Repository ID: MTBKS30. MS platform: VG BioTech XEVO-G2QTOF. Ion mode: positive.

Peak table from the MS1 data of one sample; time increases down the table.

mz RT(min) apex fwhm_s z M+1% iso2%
278.607 2.39 7.3e2 5 2 44 -
331.077 2.39 4.6e2 5 - - -
186.956 2.39 3.3e2 19 - - -
130.968 2.39 3.0e2 12 - - -
346.132 2.39 3.0e2 2 - - -
208.133 2.39 2.5e2 7 - - -
349.158 2.39 1.8e2 13 - - -
144.103 2.39 1.3e2 8 - - -
169.049 2.40 8.9e2 4 - - -
344.103 2.40 3.2e2 5 - - -
243.044 2.40 2.6e2 6 - - -
240.163 2.40 1.9e2 4 - - -
113.059 2.40 4.6e2 6 - - -
261.181 2.40 3.3e2 5 - - -
110.018 2.40 3.2e2 9 - - -
202.109 2.40 2.8e2 5 - - -
139.039 2.40 2.6e2 5 - - -
146.164 2.40 1.5e2 8 - - -
138.053 2.41 3.7e2 6 - - -
137.024 2.41 3.4e2 4 - - -
181.055 2.41 1.6e2 7 - - -
164.070 2.45 8.3e2 4 - - -
177.053 2.45 7.6e2 7 - - -
256.160 2.45 6.1e2 7 - - -
130.965 2.45 5.7e2 8 - - -
324.198 2.45 1.8e2 8 - - -
307.126 2.45 1.7e2 7 - - -
113.962 2.45 1.7e2 11 - - -
156.064 2.45 1.4e2 8 - - -
127.042 2.45 1.3e2 6 - - -
356.140 2.46 3.2e2 6 - - -
181.087 2.46 3.0e2 7 - - -
393.115 2.46 2.6e2 5 - - -
143.070 2.46 2.4e2 8 - - -
364.138 2.46 2.3e2 7 - - -
483.202 2.46 2.1e2 5 - - -
663.194 2.46 1.9e2 7 - - -
322.211 2.46 1.7e2 11 - - -
516.235 2.46 1.6e2 6 - - -
195.064 2.48 4.1e2 7 - - -
605.244 2.48 2.5e2 6 - - -
171.994 2.48 2.0e2 3 - - -
676.170 2.49 5.9e2 7 1 56 -
482.221 2.49 4.7e2 8 - - -
270.096 2.49 3.1e2 4 - - -
193.070 2.49 2.7e2 7 - - -
274.104 2.50 4.7e2 6 - - -
675.152 2.50 4.0e2 11 - - -
182.985 2.50 2.2e2 7 - - -
691.175 2.50 2.1e2 6 - - -
356.107 2.50 1.4e2 4 - - -
171.101 2.51 5.8e2 3 - - -
169.976 2.51 2.3e2 13 - - -
170.078 2.51 2.2e2 3 - - -
298.167 2.51 1.9e2 7 - - -
181.082 2.51 1.5e2 8 - - -
612.158 2.51 1.5e2 7 - - -
194.115 2.52 2.4e2 3 - - -
184.097 2.52 2.3e2 11 - - -
130.049 2.52 1.7e2 12 - - -
708.161 2.52 1.6e2 7 - - -
295.101 2.53 5.0e2 6 - - -
477.223 2.53 5.0e2 5 - - -
111.021 2.53 2.1e2 18 - - -
259.085 2.53 2.0e2 4 - - -
693.191 2.53 1.5e2 5 - - -
142.124 2.53 1.3e2 14 - - -
154.990 2.53 1.3e2 19 - - -
402.212 2.54 7.6e2 5 - - -
706.246 2.54 4.9e2 5 - - -
456.248 2.54 3.4e2 6 - - -
707.177 2.54 2.7e2 8 1 57 -
145.052 2.54 2.6e2 6 - - -
662.174 2.54 2.3e2 6 - - -
305.102 2.54 2.2e2 6 - - -
157.050 2.54 2.1e2 21 - - -
169.122 2.54 1.6e2 12 - - -
199.060 2.55 5.1e2 4 - - -
121.064 2.55 4.3e2 6 - - -
393.177 2.55 3.9e2 7 - - -
138.090 2.55 2.8e2 6 - - -
151.035 2.55 1.4e2 19 - - -
335.117 2.59 5.2e2 8 - - -
209.149 2.59 1.9e2 4 - - -
693.177 2.59 1.8e2 6 - - -
241.069 2.59 1.6e2 6 - - -
139.074 2.59 1.3e2 5 - - -
342.212 2.60 8.0e2 4 - - -
235.142 2.60 6.3e2 6 - - -
474.177 2.60 4.2e2 2 - - -
158.001 2.60 3.9e2 13 - - -
181.085 2.60 2.2e2 11 - - -
153.054 2.60 2.2e2 15 - - -
424.199 2.60 1.5e2 5 - - -
155.067 2.60 1.5e2 9 - - -
141.959 2.61 3.9e2 13 - - -
170.081 2.61 3.0e2 6 - - -
199.986 2.61 1.2e2 11 - - -
135.100 2.62 2.3e2 6 - - -
99.080 2.62 1.8e2 7 - - -
